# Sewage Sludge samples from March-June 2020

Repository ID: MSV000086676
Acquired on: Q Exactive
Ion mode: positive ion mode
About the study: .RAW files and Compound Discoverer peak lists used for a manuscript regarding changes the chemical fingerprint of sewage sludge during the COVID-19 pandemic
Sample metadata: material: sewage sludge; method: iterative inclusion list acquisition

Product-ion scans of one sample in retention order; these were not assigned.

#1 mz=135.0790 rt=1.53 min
<peaks>
68.038 2
83.025 4
84.032 13
93.045 100
94.053 95
95.061 4
135.079 100
</peaks>

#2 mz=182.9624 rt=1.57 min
<peaks>
105.004 5
113.964 4
116.988 2
131.974 4
132.959 2
134.999 46
144.983 4
153.009 59
154.907 8
155.974 3
162.994 100
172.977 6
177.956 2
181.004 4
</peaks>

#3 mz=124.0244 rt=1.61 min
<peaks>
56.966 4
78.010 3
82.929 18
84.081 8
84.960 2
100.025 10
100.939 16
101.025 33
105.004 5
114.040 3
118.035 7
118.950 10
119.019 100
119.036 26
</peaks>

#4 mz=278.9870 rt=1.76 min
<peaks>
75.872 6
84.082 7
122.931 7
149.024 21
158.922 12
159.077 8
161.099 6
180.904 100
</peaks>

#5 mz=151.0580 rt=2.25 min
<peaks>
56.050 53
57.054 62
61.012 28
62.011 6
62.015 16
75.064 5
88.030 8
102.055 13
103.059 30
104.053 29
105.057 100
133.032 7
134.035 91
151.062 24
</peaks>

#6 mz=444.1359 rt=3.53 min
<peaks>
92.015 7
108.056 7
133.042 6
176.057 100
194.067 32
266.090 6
320.099 15
334.273 7
</peaks>

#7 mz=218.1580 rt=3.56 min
<peaks>
70.066 8
72.082 100
73.078 7
73.085 56
119.090 7
129.046 4
186.922 5
204.077 4
218.158 16
</peaks>

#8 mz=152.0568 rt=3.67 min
<peaks>
75.105 4
96.969 4
107.960 10
152.057 100
</peaks>

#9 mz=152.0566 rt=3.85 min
<peaks>
107.960 7
124.076 5
152.057 100
</peaks>

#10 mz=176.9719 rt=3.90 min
<peaks>
118.065 2
119.889 2
132.045 6
132.081 13
134.985 2
160.076 100
</peaks>

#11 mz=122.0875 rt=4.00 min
<peaks>
86.102 2
93.062 2
94.074 3
104.059 2
105.061 16
116.966 13
122.088 100
</peaks>

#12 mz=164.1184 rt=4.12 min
<peaks>
99.008 7
113.964 8
121.076 8
146.024 14
164.118 100
</peaks>

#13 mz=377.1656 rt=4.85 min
<peaks>
116.964 4
119.019 23
137.030 12
159.050 7
201.061 39
219.071 100
275.030 5
277.113 21
</peaks>

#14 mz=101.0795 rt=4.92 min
<peaks>
53.040 2
55.055 100
59.050 34
83.050 21
101.079 14
</peaks>

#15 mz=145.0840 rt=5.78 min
<peaks>
50.077 5
62.930 7
92.011 7
99.045 13
121.966 39
122.019 52
132.909 7
145.085 100
</peaks>

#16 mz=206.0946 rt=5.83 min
<peaks>
118.066 2
119.069 6
133.084 4
145.084 11
146.060 14
147.063 51
160.095 8
171.063 4
188.070 4
189.074 100
</peaks>

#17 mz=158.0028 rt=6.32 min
<peaks>
51.966 2
55.898 2
62.031 2
97.008 37
106.992 18
125.003 100
</peaks>

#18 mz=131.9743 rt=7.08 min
<peaks>
69.071 4
72.938 3
86.097 100
90.904 17
90.948 5
97.009 4
99.004 5
105.023 2
106.015 3
113.963 2
122.019 6
125.961 3
126.924 4
131.974 3
</peaks>

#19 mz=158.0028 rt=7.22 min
<peaks>
69.071 3
78.998 3
95.042 3
97.008 32
106.993 16
125.003 100
130.066 5
</peaks>

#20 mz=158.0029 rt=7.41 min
<peaks>
57.065 3
97.008 35
106.992 20
125.003 100
</peaks>

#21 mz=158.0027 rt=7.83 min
<peaks>
75.905 3
80.917 3
83.870 3
97.008 32
106.993 15
125.003 100
130.065 4
</peaks>

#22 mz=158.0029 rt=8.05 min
<peaks>
92.010 5
97.008 44
106.992 17
125.003 100
142.103 3
</peaks>

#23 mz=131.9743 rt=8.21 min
<peaks>
62.930 3
72.938 3
86.097 100
90.904 26
90.948 6
97.010 10
99.004 4
108.915 4
108.959 3
113.915 3
121.967 5
122.020 14
126.925 6
131.975 3
</peaks>

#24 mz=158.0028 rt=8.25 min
<peaks>
87.972 2
97.008 35
106.992 17
118.919 2
125.003 100
127.008 2
149.866 2
150.090 2
</peaks>

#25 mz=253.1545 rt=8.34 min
<peaks>
68.993 5
139.087 45
148.907 7
207.148 37
208.984 10
253.154 100
</peaks>

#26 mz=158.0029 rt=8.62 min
<peaks>
50.916 2
92.012 3
97.008 27
97.065 3
106.992 15
112.076 14
125.003 100
</peaks>

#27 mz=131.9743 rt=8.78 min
<peaks>
62.930 5
72.938 9
86.097 100
90.904 31
97.010 5
99.003 5
108.914 7
108.959 6
113.964 8
115.123 5
121.966 9
122.020 6
126.925 7
131.974 6
</peaks>

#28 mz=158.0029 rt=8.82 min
<peaks>
55.046 2
94.867 3
97.008 32
106.986 3
106.992 16
125.003 100
142.922 3
</peaks>

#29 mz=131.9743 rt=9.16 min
<peaks>
62.930 8
69.071 7
86.097 100
90.904 24
99.004 5
108.914 5
108.959 5
121.966 4
122.019 12
126.925 6
126.962 5
</peaks>

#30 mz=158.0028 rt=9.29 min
<peaks>
59.028 2
65.942 3
75.873 4
97.008 32
106.992 15
116.069 3
120.945 3
123.924 3
125.002 100
138.902 3
</peaks>

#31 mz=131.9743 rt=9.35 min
<peaks>
62.057 3
62.930 9
72.886 3
86.097 100
90.904 24
90.948 6
97.010 9
99.004 8
108.914 6
108.958 4
113.964 5
121.966 4
122.020 12
126.925 10
</peaks>

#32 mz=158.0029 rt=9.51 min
<peaks>
75.873 3
79.093 2
97.008 33
106.992 14
117.947 2
125.003 100
</peaks>

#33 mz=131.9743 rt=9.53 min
<peaks>
69.070 4
86.097 100
88.005 5
90.904 28
90.948 7
97.008 4
98.008 5
99.004 7
108.959 4
113.964 5
121.966 9
122.020 18
125.960 5
126.924 5
</peaks>

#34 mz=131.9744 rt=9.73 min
<peaks>
62.930 3
72.082 4
72.938 6
86.097 100
88.005 3
90.904 19
97.010 7
98.008 5
99.004 9
121.967 7
122.019 14
126.925 7
126.962 3
131.974 4
</peaks>

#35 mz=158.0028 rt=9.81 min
<peaks>
67.039 2
70.074 4
75.982 3
97.008 37
106.992 18
125.003 100
</peaks>

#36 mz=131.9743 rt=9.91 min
<peaks>
62.930 6
69.071 5
86.097 100
88.005 3
90.904 33
90.948 6
97.010 8
98.008 5
99.004 8
108.914 7
121.966 5
122.019 16
126.924 6
131.974 5
</peaks>

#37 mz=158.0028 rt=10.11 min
<peaks>
69.070 3
70.074 5
75.911 3
97.008 29
98.061 9
103.978 3
106.992 16
121.874 3
125.003 100
</peaks>

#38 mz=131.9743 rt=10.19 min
<peaks>
59.025 3
72.938 4
86.097 100
90.904 31
90.948 3
97.010 3
99.004 6
108.914 5
108.959 3
113.965 5
122.019 7
126.924 9
131.975 6
</peaks>

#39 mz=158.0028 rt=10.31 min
<peaks>
78.997 3
97.008 27
106.992 14
125.003 100
</peaks>

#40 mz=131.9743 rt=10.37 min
<peaks>
62.930 9
86.097 100
90.904 35
97.009 5
108.047 4
108.914 5
113.964 5
121.966 6
122.020 12
126.925 8
131.974 7
</peaks>

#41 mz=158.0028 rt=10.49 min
<peaks>
55.055 3
75.875 3
78.998 3
84.090 3
92.011 3
97.008 31
106.992 16
125.003 100
</peaks>

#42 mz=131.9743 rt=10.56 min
<peaks>
62.930 7
72.082 4
72.938 5
86.097 100
88.005 6
89.052 4
90.904 32
97.010 5
98.007 4
99.004 6
108.914 6
113.964 5
122.019 10
126.925 9
</peaks>

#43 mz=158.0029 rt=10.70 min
<peaks>
97.008 36
106.992 17
125.003 100
141.113 3
</peaks>

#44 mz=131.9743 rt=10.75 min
<peaks>
62.930 7
66.931 4
86.097 100
90.904 32
107.026 4
108.914 8
118.034 4
122.019 15
126.924 8
</peaks>

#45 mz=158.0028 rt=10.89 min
<peaks>
97.008 38
106.993 14
125.003 100
143.012 3
</peaks>

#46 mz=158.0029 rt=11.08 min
<peaks>
65.016 2
97.008 33
106.992 17
125.003 100
130.066 6
158.003 3
</peaks>

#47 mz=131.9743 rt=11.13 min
<peaks>
62.930 8
86.097 100
88.005 5
88.910 5
90.904 35
90.948 5
97.010 8
99.004 6
105.933 4
108.914 6
118.129 4
121.967 7
122.020 10
126.924 9
</peaks>

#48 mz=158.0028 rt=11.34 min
<peaks>
78.998 3
81.040 2
93.051 3
97.008 37
106.992 14
107.075 2
125.003 100
</peaks>

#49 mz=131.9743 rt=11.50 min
<peaks>
62.930 6
69.071 4
86.097 100
90.904 27
90.948 3
97.010 5
98.007 3
99.003 6
108.914 5
108.959 4
121.966 7
122.019 6
126.925 8
131.975 3
</peaks>

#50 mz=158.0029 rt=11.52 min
<peaks>
75.874 5
81.102 3
82.998 2
97.008 33
106.992 16
125.003 100
158.003 4
</peaks>

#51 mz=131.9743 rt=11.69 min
<peaks>
62.930 12
69.071 5
86.097 100
90.904 34
90.948 6
92.013 6
94.936 5
97.010 8
99.004 8
108.914 5
121.966 8
122.019 16
125.961 7
126.925 14
</peaks>

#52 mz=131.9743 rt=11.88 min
<peaks>
62.930 9
67.916 6
75.057 4
75.874 9
86.097 100
90.904 54
97.010 11
99.003 6
108.914 8
121.966 9
122.020 18
124.029 5
126.924 13
</peaks>

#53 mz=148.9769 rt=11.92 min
<peaks>
65.039 29
121.028 100
</peaks>

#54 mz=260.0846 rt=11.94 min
<peaks>
80.985 4
82.938 5
87.075 10
129.032 6
178.115 12
179.123 100
213.084 88
214.092 11
216.084 13
260.084 27
</peaks>

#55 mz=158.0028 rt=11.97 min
<peaks>
78.058 2
97.008 30
103.025 3
106.992 19
125.003 100
129.044 2
</peaks>

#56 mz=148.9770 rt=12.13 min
<peaks>
65.040 21
69.075 14
93.070 14
104.085 14
109.907 13
121.028 100
121.040 17
125.961 18
125.999 14
148.977 19
</peaks>

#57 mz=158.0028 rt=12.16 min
<peaks>
57.985 3
82.055 2
97.008 35
106.992 20
111.027 3
125.003 100
140.071 3
145.919 3
</peaks>

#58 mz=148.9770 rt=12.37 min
<peaks>
67.988 12
92.011 21
113.914 12
121.028 100
148.977 23
</peaks>

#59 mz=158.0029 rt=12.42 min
<peaks>
53.954 2
75.873 3
92.012 5
97.008 41
106.992 13
125.003 100
</peaks>

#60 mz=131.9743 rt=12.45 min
<peaks>
62.930 13
75.872 7
86.097 100
90.904 59
90.948 9
97.010 7
98.008 11
99.004 9
101.089 7
108.915 7
116.973 6
121.966 15
122.019 25
126.925 13
</peaks>

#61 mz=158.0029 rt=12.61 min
<peaks>
75.892 3
75.913 3
97.008 24
106.992 14
125.003 100
</peaks>

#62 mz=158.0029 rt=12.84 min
<peaks>
50.008 2
75.873 4
80.049 2
97.008 36
106.992 15
125.003 100
</peaks>

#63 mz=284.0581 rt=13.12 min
<peaks>
92.009 4
92.014 5
187.006 10
197.134 4
225.021 9
243.032 15
261.042 100
279.052 12
</peaks>

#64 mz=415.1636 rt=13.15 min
<peaks>
50.008 5
56.058 5
59.035 6
117.855 7
215.780 7
227.060 28
245.069 100
263.080 83
415.164 39
</peaks>

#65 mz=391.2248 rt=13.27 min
<peaks>
57.071 10
71.086 12
149.023 100
167.034 10
</peaks>

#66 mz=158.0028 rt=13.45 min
<peaks>
78.998 3
97.008 33
98.984 2
106.992 17
125.003 100
</peaks>

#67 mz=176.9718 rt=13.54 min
<peaks>
130.065 13
131.069 100
</peaks>

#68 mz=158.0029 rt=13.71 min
<peaks>
68.886 3
78.998 3
97.008 37
98.105 4
106.993 15
125.003 100
</peaks>

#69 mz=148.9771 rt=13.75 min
<peaks>
65.039 20
71.018 12
93.035 15
121.028 100
121.040 17
121.085 21
131.068 37
</peaks>

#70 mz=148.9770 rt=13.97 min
<peaks>
65.039 32
73.032 11
73.100 12
121.029 100
121.037 13
121.966 17
</peaks>

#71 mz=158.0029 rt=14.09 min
<peaks>
66.026 2
75.915 2
90.884 3
97.008 32
106.992 14
125.003 100
</peaks>

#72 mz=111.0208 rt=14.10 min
<peaks>
55.055 4
66.901 2
69.046 3
78.995 24
78.999 4
80.092 2
88.005 45
93.046 3
97.010 100
106.004 5
106.015 23
111.021 37
</peaks>

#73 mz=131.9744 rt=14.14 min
<peaks>
62.930 11
62.959 5
69.071 5
75.915 6
86.097 100
90.904 40
92.011 12
97.010 6
99.003 10
121.966 9
122.019 19
125.961 6
126.925 13
131.974 8
</peaks>

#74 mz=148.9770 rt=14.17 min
<peaks>
61.006 11
65.040 16
67.038 12
75.878 9
87.092 100
121.029 68
131.049 10
</peaks>

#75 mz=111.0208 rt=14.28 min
<peaks>
55.019 5
55.055 6
56.966 5
68.969 5
69.930 5
69.934 7
78.995 52
88.005 37
92.012 5
97.010 100
106.015 21
111.021 90
</peaks>

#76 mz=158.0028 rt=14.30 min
<peaks>
91.948 3
97.008 31
106.993 15
125.003 100
</peaks>

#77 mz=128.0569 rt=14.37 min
<peaks>
75.874 4
82.066 14
86.036 36
128.057 100
</peaks>

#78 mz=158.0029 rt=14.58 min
<peaks>
75.970 3
97.008 41
106.992 15
125.003 100
</peaks>

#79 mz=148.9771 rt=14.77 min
<peaks>
57.937 5
65.039 9
72.091 6
79.055 6
93.034 6
105.034 100
121.029 37
127.825 5
146.133 6
148.976 7
</peaks>

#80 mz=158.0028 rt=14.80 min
<peaks>
62.045 2
97.008 33
106.993 14
125.003 100
158.003 4
</peaks>

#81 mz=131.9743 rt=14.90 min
<peaks>
62.930 13
75.873 7
86.097 100
88.005 11
90.904 58
90.948 7
97.010 10
99.003 17
108.914 11
108.959 7
121.966 21
122.020 22
126.925 17
131.974 12
</peaks>

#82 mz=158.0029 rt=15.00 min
<peaks>
75.874 3
97.008 36
106.992 18
125.003 100
133.892 3
152.995 3
154.136 3
</peaks>

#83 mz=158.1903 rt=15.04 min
<peaks>
55.935 4
57.071 4
97.008 32
98.991 3
106.993 11
125.003 100
135.946 4
146.961 9
158.190 95
</peaks>

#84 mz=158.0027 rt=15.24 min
<peaks>
57.071 8
71.012 3
71.086 4
75.874 3
92.015 3
97.008 38
106.992 16
125.003 100
</peaks>

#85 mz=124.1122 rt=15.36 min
<peaks>
54.035 14
55.935 20
56.050 11
72.938 13
79.055 21
83.061 28
97.996 11
104.868 12
107.086 17
108.959 17
124.112 100
</peaks>

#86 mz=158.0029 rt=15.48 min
<peaks>
83.055 2
92.013 4
97.008 29
104.977 2
106.992 19
124.875 3
125.003 100
149.874 3
</peaks>

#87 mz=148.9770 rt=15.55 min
<peaks>
65.040 19
75.873 16
105.034 29
111.009 18
121.029 100
125.961 18
128.888 19
</peaks>

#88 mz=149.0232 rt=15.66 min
<peaks>
65.039 4
70.064 2
105.034 3
121.029 16
149.023 100
</peaks>

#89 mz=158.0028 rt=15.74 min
<peaks>
61.044 2
87.903 3
97.008 41
106.992 14
125.003 100
153.976 3
</peaks>

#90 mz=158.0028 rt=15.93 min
<peaks>
78.018 2
97.008 30
106.992 14
125.003 100
</peaks>

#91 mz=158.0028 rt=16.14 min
<peaks>
75.894 3
97.008 38
106.992 17
113.060 3
125.003 100
</peaks>
